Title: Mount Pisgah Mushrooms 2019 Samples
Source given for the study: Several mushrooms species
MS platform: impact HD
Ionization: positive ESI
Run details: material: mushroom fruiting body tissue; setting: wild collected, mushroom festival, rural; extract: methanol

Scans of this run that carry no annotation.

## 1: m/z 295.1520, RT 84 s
mz, I %
84.014, 4
91.024, 11
103.027, 4
119.022, 21
120.054, 39
121.059, 4
136.051, 100
137.054, 6
166.064, 10

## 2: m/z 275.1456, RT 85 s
mz, I %
69.037, 7
70.032, 9
84.013, 41
86.066, 100
98.031, 8
102.027, 19
104.044, 6
110.044, 5
116.045, 8
129.077, 11
132.078, 6
144.041, 68
145.036, 6
162.054, 44

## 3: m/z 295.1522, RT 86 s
mz, I %
84.013, 6
86.067, 4
91.025, 13
119.022, 20
120.054, 39
136.051, 100
137.055, 5
166.065, 4

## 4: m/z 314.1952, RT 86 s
mz, I %
70.033, 60
86.066, 21
110.045, 11
116.045, 12
129.078, 8
142.096, 9
143.092, 8
157.075, 7
169.111, 100
173.106, 13
197.109, 14
215.120, 50
229.137, 16
266.168, 13

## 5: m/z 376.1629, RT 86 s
mz, I %
86.066, 38
102.026, 7
120.056, 7
129.078, 11
141.077, 16
144.041, 12
148.036, 10
156.079, 26
162.052, 9
187.125, 8
201.104, 100
202.108, 9
230.122, 7
295.152, 7

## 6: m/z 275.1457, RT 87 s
mz, I %
69.037, 5
84.013, 27
84.049, 19
86.065, 80
98.032, 8
102.026, 25
116.043, 9
144.041, 100
145.045, 8
162.053, 55
174.065, 6
197.107, 5
211.124, 12
257.138, 6

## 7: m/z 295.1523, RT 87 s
mz, I %
91.024, 16
119.023, 15
120.055, 27
136.050, 100
137.054, 6

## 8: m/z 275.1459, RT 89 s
mz, I %
84.014, 61
84.050, 8
86.066, 99
98.031, 8
102.026, 18
110.043, 9
116.042, 16
136.037, 7
144.041, 100
145.045, 8
161.104, 9
162.053, 56
174.072, 8
257.130, 9

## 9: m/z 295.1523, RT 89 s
mz, I %
84.013, 4
86.067, 4
91.024, 17
119.023, 19
120.054, 24
136.050, 100
137.053, 9
186.071, 4

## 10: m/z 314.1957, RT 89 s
mz, I %
70.033, 57
84.050, 6
86.066, 15
110.043, 13
129.078, 7
143.094, 8
156.050, 8
169.111, 100
170.114, 7
173.107, 20
197.109, 13
215.123, 18
217.138, 15
229.137, 10

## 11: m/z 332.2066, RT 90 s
mz, I %
70.032, 12
72.048, 26
84.014, 16
84.050, 10
86.066, 100
102.025, 15
116.044, 15
134.055, 26
144.041, 25
157.111, 24
171.128, 18
173.106, 22
199.162, 11
231.117, 29

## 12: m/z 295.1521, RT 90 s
mz, I %
91.024, 14
119.022, 19
120.054, 22
136.051, 100
137.054, 8

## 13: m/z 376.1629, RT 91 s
mz, I %
86.066, 32
129.076, 18
141.078, 27
144.042, 19
148.036, 12
155.096, 8
156.078, 28
162.054, 17
183.092, 10
187.125, 8
197.084, 10
201.104, 100
230.121, 8
263.108, 11

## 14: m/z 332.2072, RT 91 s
mz, I %
70.033, 19
72.047, 11
86.066, 100
116.043, 14
124.014, 10
134.056, 24
144.041, 20
157.110, 11
173.074, 12
173.108, 21
185.140, 12
187.128, 10
199.161, 14
231.117, 21

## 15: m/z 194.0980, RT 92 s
mz, I %
77.007, 5
79.023, 12
84.050, 14
103.026, 19
105.016, 6
105.042, 100
106.044, 7
120.058, 5
134.068, 8
135.021, 9

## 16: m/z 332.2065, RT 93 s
mz, I %
70.033, 21
84.014, 19
86.066, 100
116.044, 16
120.052, 15
124.014, 15
132.076, 20
157.111, 19
173.106, 35
185.144, 27
187.123, 20
199.160, 15
229.138, 19
231.117, 42

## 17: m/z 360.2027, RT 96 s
mz, I %
72.048, 55
86.066, 100
129.075, 29
144.041, 39
155.098, 17
162.053, 64
171.126, 57
183.092, 18
186.092, 40
187.123, 59
199.161, 32
200.117, 33
259.114, 34
309.168, 28

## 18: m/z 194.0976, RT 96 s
mz, I %
77.006, 8
79.023, 23
84.050, 12
103.026, 33
105.014, 5
105.041, 100
106.044, 7
110.047, 4
130.042, 6
135.018, 7
158.070, 5

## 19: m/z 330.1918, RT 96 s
mz, I %
70.033, 33
72.048, 26
86.066, 100
102.025, 13
110.041, 15
132.078, 16
154.027, 15
155.058, 17
157.113, 13
172.039, 18
185.144, 17
187.125, 15
229.136, 43
231.116, 75

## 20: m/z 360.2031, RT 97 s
mz, I %
70.033, 27
72.048, 37
86.066, 100
116.044, 27
144.042, 36
150.068, 47
162.054, 87
171.127, 69
186.093, 31
187.124, 28
199.159, 29
200.112, 26
259.114, 31
309.169, 24

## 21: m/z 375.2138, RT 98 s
mz, I %
86.066, 100
116.043, 25
129.040, 26
129.076, 27
141.079, 19
144.041, 53
156.078, 19
161.070, 30
169.111, 17
196.124, 50
197.085, 21
197.108, 23
201.104, 95
214.137, 21

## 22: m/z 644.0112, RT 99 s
mz, I %
129.079, 14
155.057, 8
226.100, 7
252.120, 10
308.147, 8
324.177, 19
325.181, 8
326.157, 46
338.156, 9
340.174, 100
341.175, 19
385.201, 8
403.202, 8
644.005, 23

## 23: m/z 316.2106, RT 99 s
mz, I %
70.033, 5
86.066, 100
102.026, 5
116.043, 11
129.078, 9
134.056, 8
143.093, 5
144.044, 5
157.073, 7
157.110, 24
173.107, 16
199.160, 16
203.119, 8
229.139, 6

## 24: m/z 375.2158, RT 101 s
mz, I %
86.066, 63
101.042, 11
116.044, 11
129.040, 22
141.079, 14
144.041, 45
148.037, 21
161.068, 21
162.054, 15
169.113, 12
196.125, 33
197.108, 19
201.105, 100
214.136, 18

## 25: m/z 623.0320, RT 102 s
mz, I %
289.930, 5
324.178, 9
331.942, 9
351.951, 5
393.962, 15
413.968, 10
415.964, 11
455.982, 14
475.989, 18
477.984, 25
540.003, 77
541.006, 9
558.014, 21
623.032, 100

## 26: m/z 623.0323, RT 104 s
mz, I %
324.178, 12
331.944, 9
351.950, 6
393.963, 18
413.971, 10
415.966, 9
455.982, 15
475.988, 17
477.983, 32
478.977, 4
540.002, 86
541.004, 10
558.013, 28
623.032, 100

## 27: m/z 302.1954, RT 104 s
mz, I %
70.033, 15
72.048, 38
86.066, 100
87.069, 10
116.044, 36
130.025, 11
143.094, 16
157.109, 17
171.127, 26
185.146, 20
187.089, 8
189.103, 10
197.109, 8
203.121, 9

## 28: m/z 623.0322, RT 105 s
mz, I %
324.179, 9
331.940, 9
351.949, 6
353.946, 4
393.962, 19
413.968, 8
415.966, 12
455.982, 16
475.989, 16
477.984, 33
540.003, 88
541.006, 9
558.015, 30
623.031, 100

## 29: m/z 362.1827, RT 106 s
mz, I %
86.066, 63
116.042, 20
120.054, 34
134.055, 32
136.049, 18
141.078, 52
155.095, 44
156.078, 47
183.091, 15
186.092, 26
187.122, 57
200.119, 34
201.103, 100
215.966, 40

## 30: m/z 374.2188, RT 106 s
mz, I %
86.066, 100
102.027, 34
116.044, 25
129.077, 35
130.023, 20
134.055, 31
144.042, 24
148.035, 32
197.108, 22
199.162, 21
201.104, 30
215.121, 56
245.097, 21
261.130, 20
